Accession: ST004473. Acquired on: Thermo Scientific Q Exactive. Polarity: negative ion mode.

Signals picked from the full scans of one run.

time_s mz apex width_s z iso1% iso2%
407 409.321 2.8e5 31 - - -
407 410.652 2.7e5 36 - - -
407 641.664 2.6e5 24 - - -
407 605.663 2.4e5 6 - - -
407 552.660 4.6e5 28 - - -
407 481.323 3.7e5 41 - - -
407 802.006 3.1e5 32 - - -
407 785.669 2.8e5 9 - - -
407 518.989 2.8e5 46 - - -
407 554.657 2.3e5 19 - - -
407 802.671 2.9e5 35 - - -
407 606.329 2.6e5 8 - - -
408 839.338 3.3e5 17 - - -
408 498.325 9.3e5 86 - - -
408 427.654 5.7e5 63 - - -
408 445.988 5.3e5 49 - - -
408 479.992 3.2e5 42 - - -
408 730.003 2.8e5 9 - - -
408 838.505 2.2e5 2 - - -
408 500.322 7.0e5 53 - - -
408 694.002 5.3e5 79 - - -
408 835.344 2.7e5 8 - - -
408 464.321 2.7e5 33 - - -
408 518.655 2.5e5 45 - - -
408 482.654 2.4e5 16 - - -
408 642.996 2.4e5 5 - - -
408 606.994 2.2e5 7 - - -
409 696.665 4.0e5 56 - - -
409 640.999 3.3e5 36 - - -
410 542.494 3.1e5 17 - - -
410 479.326 2.3e5 24 - - -
411 659.332 3.2e5 8 - - -
411 412.982 2.8e5 50 - - -
411 660.664 2.5e5 32 - - -
412 241.031 2.7e5 11 - - -
412 461.658 2.3e5 50 - - -
412 582.378 3.2e5 3 - - -
412 296.617 3.2e5 4 - - -
412 477.282 2.4e5 4 - - -
412 514.285 1.2e6 4 1 33 20
412 492.487 3.6e5 80 - - -
412 504.309 3.1e5 4 - - -
412 313.239 2.5e5 4 - - -
412 576.287 2.4e5 4 - - -
412 605.324 2.2e5 5 - - -
413 478.295 6.8e5 4 1 26 -
413 528.309 5.0e5 4 - - -
413 444.656 4.7e5 71 - - -
413 410.201 2.4e5 3 - - -
413 476.279 1.0e6 4 - - -
413 526.295 4.0e5 4 1 31 78
413 571.289 3.4e5 4 1 36 -
413 568.268 2.9e5 3 - - -
413 508.340 2.8e5 4 - - -
413 229.108 2.4e5 7 - - -
413 488.248 2.4e5 4 - - -
413 524.299 6.3e5 4 - - -
413 192.067 6.1e5 5 - - -
413 480.657 4.6e5 18 - - -
413 231.087 3.8e5 24 - - -
413 231.078 3.5e5 4 - - -
413 496.269 3.4e5 4 - - -
413 544.318 3.1e5 4 - - -
413 462.287 2.5e5 5 - - -
414 408.988 9.3e5 92 - - -
414 277.478 3.1e5 33 - - -
414 299.223 3.0e5 5 - - -
414 304.979 2.9e5 56 - - -
414 621.999 2.7e5 19 - - -
414 493.485 2.4e5 10 - - -
414 305.161 3.2e5 5 - - -
414 659.997 2.6e5 9 - - -
414 515.993 1.0e6 80 - - -
414 489.491 9.0e5 92 - - -
414 514.994 3.2e5 61 - - -
414 496.328 2.5e5 42 - - -
414 786.335 2.1e5 9 - - -
415 446.653 4.3e5 51 - - -
415 300.985 3.8e5 25 - - -
415 587.330 2.6e5 8 - - -
415 407.990 1.2e6 89 - - -
415 353.988 8.6e5 72 - - -
415 491.488 6.3e5 97 - - -
415 385.482 4.0e5 85 - - -
415 178.051 4.0e5 7 - - -
415 406.991 2.7e5 47 - - -
415 439.484 2.5e5 44 - - -
415 70.965 2.3e5 5 - - -
415 72.963 2.3e5 5 - - -
415 302.982 7.9e5 56 - - -
415 146.967 5.4e5 93 - - -
415 276.480 4.6e5 47 - - -
415 434.491 4.5e5 73 - - -
415 839.005 3.9e5 10 - - -
415 640.333 2.9e5 8 - - -
415 587.996 2.8e5 3 - - -
415 386.481 2.2e5 17 - - -
415 333.477 2.2e5 27 - - -
416 127.944 1.0e6 80 - - -
416 436.488 8.9e5 78 - - -
416 435.490 7.7e5 78 - - -
416 426.988 5.6e5 66 - - -
416 352.989 4.8e5 72 - - -
416 840.004 3.5e5 10 - - -
416 767.336 2.9e5 7 - - -
416 91.967 1.0e6 78 - - -
416 488.493 6.5e5 99 - - -
416 275.481 5.3e5 55 - - -
416 447.319 2.8e5 43 - - -
416 331.480 1.2e6 109 - - -
416 358.980 9.4e5 102 - - -
416 836.009 5.5e5 8 - - -
416 438.485 5.2e5 55 - - -
416 516.991 4.9e5 76 - - -
416 285.208 4.4e5 8 - - -
416 836.675 4.2e5 72 - - -
416 498.263 3.0e5 11 - - -
416 172.098 2.8e5 15 - - -
416 360.977 2.1e5 22 - - -
417 246.982 1.6e6 89 - - -
417 252.974 5.5e5 91 - - -
417 408.655 2.9e5 18 - - -
417 199.970 1.3e6 98 - - -
417 694.668 5.9e5 11 - - -
417 359.979 3.0e5 39 - - -
417 106.923 1.7e6 100 - - -
417 461.991 9.2e5 107 - - -
417 463.655 4.0e5 5 - - -
417 326.488 3.0e5 97 - - -
417 803.337 2.7e5 9 - - -
418 357.982 1.3e6 110 - - -
418 327.486 1.1e6 119 - - -
418 383.485 1.1e6 100 - - -
418 490.490 8.7e5 90 - - -
418 384.484 8.1e5 75 - - -
418 695.333 5.7e5 56 - - -
418 465.985 4.7e5 80 - - -
418 517.324 4.7e5 7 - - -
418 487.494 4.6e5 12 - - -
418 481.324 3.3e5 7 - - -
418 553.991 3.2e5 24 - - -
418 801.340 3.0e5 9 - - -
418 543.493 2.9e5 68 - - -
418 458.996 2.9e5 75 - - -
418 405.993 2.7e5 48 - - -
418 413.981 2.6e5 56 - - -
418 139.043 2.5e5 12 - - -
418 765.339 2.3e5 18 - - -
418 498.991 9.1e5 95 1 12 -
418 499.657 8.8e5 72 - - -
418 517.990 8.0e5 90 - - -
418 381.488 7.5e5 98 - - -
418 437.487 7.3e5 89 - - -
418 466.984 4.9e5 58 - - -
418 380.489 4.0e5 11 - - -
418 429.651 3.0e5 5 - - -
418 677.000 2.5e5 9 - - -
418 146.046 2.4e5 18 - - -
418 459.994 2.4e5 56 - - -
418 568.996 2.2e5 12 - - -
418 570.994 2.2e5 12 - - -
418 299.986 1.3e6 103 - - -
418 110.917 6.2e5 82 - - -
418 513.996 4.0e5 39 - - -
418 274.483 3.1e5 55 - - -
418 946.009 2.1e5 4 - - -
419 250.977 1.7e6 102 - - -
419 159.025 4.3e5 10 - - -
419 569.994 3.1e5 8 - - -
419 127.017 3.1e5 15 - - -
419 766.670 2.2e5 7 - - -
419 307.974 2.1e5 73 - - -
419 464.987 1.4e6 97 - - -
419 102.020 4.4e5 14 - - -
419 501.653 2.7e5 18 - - -
419 178.950 2.6e5 13 - - -
419 332.479 6.3e5 68 - - -
419 519.987 3.1e5 13 - - -
420 463.988 1.1e6 96 - - -
420 158.082 1.0e6 22 - - -
420 305.977 8.9e5 95 - - -
420 623.996 3.4e5 38 - - -
420 147.049 2.3e5 15 - - -
420 460.993 1.2e6 107 - - -
420 382.486 1.1e6 109 - - -
420 145.070 4.5e5 22 - - -
420 291.210 4.1e5 12 - - -
420 597.495 2.7e5 12 - - -
420 544.491 2.7e5 12 - - -
420 319.241 5.5e5 15 1 24 31
420 596.496 2.8e5 49 - - -
420 137.001 2.2e5 9 - - -
421 144.030 1.0e6 17 - - -
421 159.086 8.5e5 24 - - -
421 103.023 4.8e5 15 - - -
421 100.040 3.2e5 22 - - -
421 164.012 2.7e5 12 - - -
421 131.035 1.4e6 19 1 8 -
421 159.066 8.3e5 43 - - -
421 203.043 4.5e5 11 - - -
421 90.011 2.1e5 15 - - -
421 464.302 5.9e5 13 - - -
421 215.093 5.8e5 41 - - -
421 105.019 2.6e5 17 - - -
421 94.991 2.7e5 12 - - -
422 127.017 2.8e5 3 - - -
422 223.038 2.1e5 13 - - -
423 198.954 4.7e5 14 - - -
424 143.071 1.7e6 15 1 8 -
424 117.056 3.6e5 42 - - -
425 144.870 8.6e5 13 - - -
426 96.922 8.5e5 18 - - -
426 130.889 2.9e5 8 - - -
426 200.932 2.3e5 13 - - -
426 216.981 5.8e5 12 - - -
426 108.902 2.6e5 66 - - -
427 77.015 9.8e5 34 - - -
427 127.040 6.0e5 24 - - -
427 144.067 5.5e5 20 - - -
427 332.916 2.3e5 7 - - -
427 87.009 1.6e6 55 - - -
427 88.004 8.4e5 29 - - -
427 146.867 8.1e5 13 - - -
427 99.009 6.2e5 9 - - -
427 157.051 3.2e5 26 - - -
427 148.864 3.0e5 11 - - -
427 72.993 2.6e5 58 - - -
427 208.935 9.7e5 4 - - -
427 130.957 8.7e5 197 - - -
427 330.919 4.9e5 8 - - -
427 167.066 4.3e5 49 - - -
427 74.024 3.7e5 5 - - -
427 252.942 3.1e5 10 - - -
427 208.061 2.8e5 6 - - -
427 312.909 2.1e5 7 - - -
428 317.162 8.2e5 6 1 19 -
428 201.077 3.4e5 23 - - -
428 210.932 4.5e5 5 - - -
428 112.999 2.5e5 35 - - -
428 138.056 2.4e5 9 - - -
428 132.954 3.5e5 27 - - -
428 203.056 2.5e5 13 - - -
428 165.837 2.1e5 7 - - -
428 204.043 1.3e6 7 1 9 32
428 150.056 8.5e5 10 - - -
428 166.835 8.0e5 5 - - -
428 191.020 5.0e5 11 - - -
428 256.040 4.9e5 8 - - -
428 168.832 3.3e5 6 - - -
428 263.114 2.3e5 5 - - -
429 166.051 3.6e5 27 - - -
429 137.024 3.0e5 68 - - -
429 319.140 3.0e5 8 - - -
429 157.908 2.9e5 6 - - -
429 168.914 2.7e5 11 - - -
429 152.884 2.5e5 11 - - -
429 90.019 4.8e5 42 - - -
429 243.087 2.5e5 22 - - -
429 122.061 2.4e5 6 - - -
429 142.051 2.4e5 21 - - -
429 339.123 2.2e5 7 - - -
429 118.970 7.1e5 30 - - -
429 74.024 4.3e5 2 - - -
429 227.087 2.7e5 48 - - -
430 235.072 4.2e5 7 - - -
430 155.911 3.7e5 6 - - -
430 229.072 3.6e5 14 - - -
430 128.999 2.7e5 12 - - -
430 257.103 2.6e5 14 - - -
430 194.956 2.4e5 25 - - -
430 150.887 2.2e5 15 - - -
430 140.963 2.1e5 4 - - -
430 171.103 5.0e5 60 - - -
430 305.067 3.6e5 7 - - -
430 245.067 2.2e5 12 - - -
430 280.042 8.8e5 8 1 23 36
430 98.025 6.2e5 31 - - -
430 214.072 5.6e5 7 - - -
430 224.068 5.6e5 10 - - -
430 112.040 2.7e5 22 - - -
430 293.014 2.1e5 7 - - -
431 322.077 6.4e5 10 - - -
431 94.965 6.1e5 20 - - -
431 74.024 4.2e5 3 - - -
431 194.046 3.2e5 10 - - -
431 91.031 3.1e5 6 - - -
431 175.025 2.8e5 9 - - -
431 155.010 2.5e5 29 - - -
431 327.993 2.3e5 7 - - -
431 125.900 2.3e5 1 - - -
431 243.062 1.3e6 12 - - -
431 258.055 1.2e6 9 - - -
431 273.067 7.2e5 6 - - -
431 119.947 7.2e5 50 - - -
431 192.959 6.8e5 34 - - -
431 261.055 6.4e5 6 - - -
431 101.061 5.4e5 83 - - -
431 215.056 5.2e5 9 - - -
431 247.082 4.1e5 10 - - -
431 228.009 3.5e5 13 - - -
431 311.040 2.6e5 7 - - -
431 285.171 2.2e5 9 - - -
431 203.093 2.1e5 24 - - -
431 105.989 1.7e6 65 - - -
431 182.930 7.5e5 6 1 12 46
431 309.043 6.6e5 7 - - -
431 111.020 5.1e5 37 - - -
431 234.048 3.6e5 10 - - -
431 111.009 3.4e5 15 - - -
431 148.040 2.7e5 13 - - -
431 161.046 2.7e5 22 - - -
431 112.988 2.3e5 19 - - -
432 294.032 8.4e5 8 - - -
432 210.983 7.4e5 13 - - -
432 173.004 4.6e5 11 - - -
432 217.072 3.4e5 12 - - -
432 226.012 1.1e6 13 - - -
432 221.034 9.5e5 12 - - -
432 85.029 7.9e5 16 - - -
432 187.061 6.1e5 17 - - -
432 303.233 4.7e5 74 1 27 -
432 259.155 4.4e5 19 - - -
432 105.038 4.2e5 48 - - -
432 157.087 3.9e5 39 - - -
432 366.142 3.9e5 7 - - -
432 296.029 3.1e5 8 - - -
432 227.202 3.0e5 162 - - -
432 192.030 2.8e5 9 - - -
432 268.997 2.2e5 10 - - -
432 173.009 6.0e5 14 - - -
432 125.900 2.8e5 3 - - -
432 243.082 2.6e5 26 - - -
432 218.034 2.3e5 13 - - -
433 209.949 1.1e6 8 1 14 16
433 256.236 7.9e5 83 - - -
433 257.176 7.2e5 10 1 19 -
433 97.029 7.1e5 9 - - -
433 195.007 2.6e5 6 - - -
433 136.892 8.9e5 20 - - -
433 273.171 6.3e5 12 1 14 -
433 253.032 2.6e5 14 - - -
433 98.967 1.6e6 23 - - -
433 99.009 8.1e5 27 - - -
433 185.082 2.4e5 27 - - -
434 135.895 3.7e5 19 - - -
434 74.025 4.2e5 26 - - -
434 183.061 3.9e5 26 - - -
435 246.056 4.4e5 26 - - -
435 303.083 2.9e5 13 - - -
435 132.012 1.6e6 17 1 5 -
435 91.031 3.5e5 2 - - -
435 122.033 3.1e5 199 - - -
436 281.249 5.8e5 64 - - -
436 151.040 2.7e5 47 - - -
436 121.944 2.5e5 47 - - -
437 243.160 1.0e6 19 - - -
437 135.045 2.4e5 249 - - -
437 256.077 1.1e6 36 - - -
437 284.268 7.3e5 83 - - -
437 327.115 3.1e5 15 - - -
437 632.302 2.5e5 17 1 43 -
437 118.041 2.9e5 33 - - -
438 106.041 3.0e5 4 - - -
438 91.031 4.4e5 3 - - -
438 255.083 3.3e5 34 - - -
439 134.047 1.5e6 19 1 5 -
439 279.233 5.4e5 47 - - -
439 125.900 3.2e5 14 - - -
439 266.090 2.6e5 15 - - -
440 254.016 1.5e6 100 - - -
440 136.052 2.5e5 30 - - -
440 329.085 1.7e6 14 - - -
440 195.030 9.5e5 21 - - -
440 236.005 3.9e5 78 - - -
440 179.038 6.6e5 16 - - -
441 131.071 2.8e5 61 - - -
442 141.070 3.5e5 12 - - -
443 91.031 5.8e5 13 - - -
444 389.291 6.9e5 165 - - -
445 90.028 4.2e5 21 - - -
446 130.051 6.3e5 50 - - -
446 140.963 3.6e5 12 - - -
446 127.001 4.2e5 45 - - -
447 140.965 3.3e5 4 - - -
448 141.071 3.6e5 4 - - -
449 157.037 1.6e6 18 - - -
449 125.900 3.2e5 2 - - -
449 106.041 2.8e5 3 - - -
450 140.963 3.8e5 2 - - -
450 141.072 3.5e5 6 - - -
451 125.900 2.6e5 2 - - -
452 141.070 3.5e5 2 - - -
453 140.964 3.8e5 2 - - -
454 141.070 3.7e5 2 - - -
454 125.900 3.0e5 16 - - -
455 217.999 2.2e5 6 - - -
456 92.975 2.7e5 69 - - -
457 223.020 4.5e5 43 - - -
457 142.020 1.3e6 51 - - -
457 141.072 3.2e5 6 - - -
